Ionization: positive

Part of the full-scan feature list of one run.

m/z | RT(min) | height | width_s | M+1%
158.962 | 0.46 | 7.3e1 | 16 | -
223.987 | 0.70 | 2.8e2 | 3 | -
182.962 | 0.70 | 2.7e2 | 4 | -
112.005 | 0.70 | 2.3e2 | 5 | 5
254.942 | 0.70 | 1.5e2 | 4 | -
640.878 | 0.70 | 1.2e2 | 3 | -
225.987 | 0.70 | 1.1e2 | 2 | -
224.988 | 0.70 | 9.9e1 | 3 | -
413.876 | 0.70 | 9.5e1 | 3 | -
638.879 | 0.70 | 8.2e1 | 4 | -
641.865 | 0.70 | 8.1e1 | 3 | -
671.833 | 0.70 | 7.9e1 | 3 | -
110.001 | 0.71 | 7.1e2 | 4 | -
111.009 | 0.71 | 2.4e2 | 4 | -
140.961 | 0.71 | 2.0e2 | 4 | -
213.913 | 0.71 | 1.5e2 | 4 | -
151.035 | 0.71 | 1.1e2 | 3 | 18
382.924 | 0.71 | 9.3e1 | 4 | -
268.944 | 0.71 | 7.8e1 | 2 | -
214.914 | 0.71 | 7.0e1 | 3 | -
202.971 | 0.71 | 6.6e1 | 2 | -
669.828 | 0.71 | 5.7e1 | 3 | -
200.970 | 0.72 | 1.7e2 | 4 | -
114.988 | 0.72 | 1.2e2 | 4 | -
128.019 | 0.72 | 1.0e2 | 5 | -
184.960 | 0.72 | 7.8e1 | 4 | -
231.920 | 0.72 | 7.0e1 | 3 | -
639.871 | 0.72 | 6.5e1 | 4 | -
510.779 | 0.77 | 1.6e2 | 3 | -
190.912 | 0.77 | 1.5e2 | 3 | -
678.703 | 0.77 | 1.3e2 | 3 | -
426.821 | 0.77 | 1.2e2 | 3 | -
594.738 | 0.77 | 7.7e1 | 3 | -
1436.344 | 0.77 | 6.7e1 | 2 | -
680.699 | 0.77 | 6.1e1 | 2 | -
1065.502 | 0.77 | 5.9e1 | 2 | 102
526.752 | 0.78 | 6.0e2 | 3 | -
274.872 | 0.78 | 4.9e2 | 3 | -
528.752 | 0.78 | 2.8e2 | 3 | -
694.674 | 0.78 | 2.1e2 | 2 | -
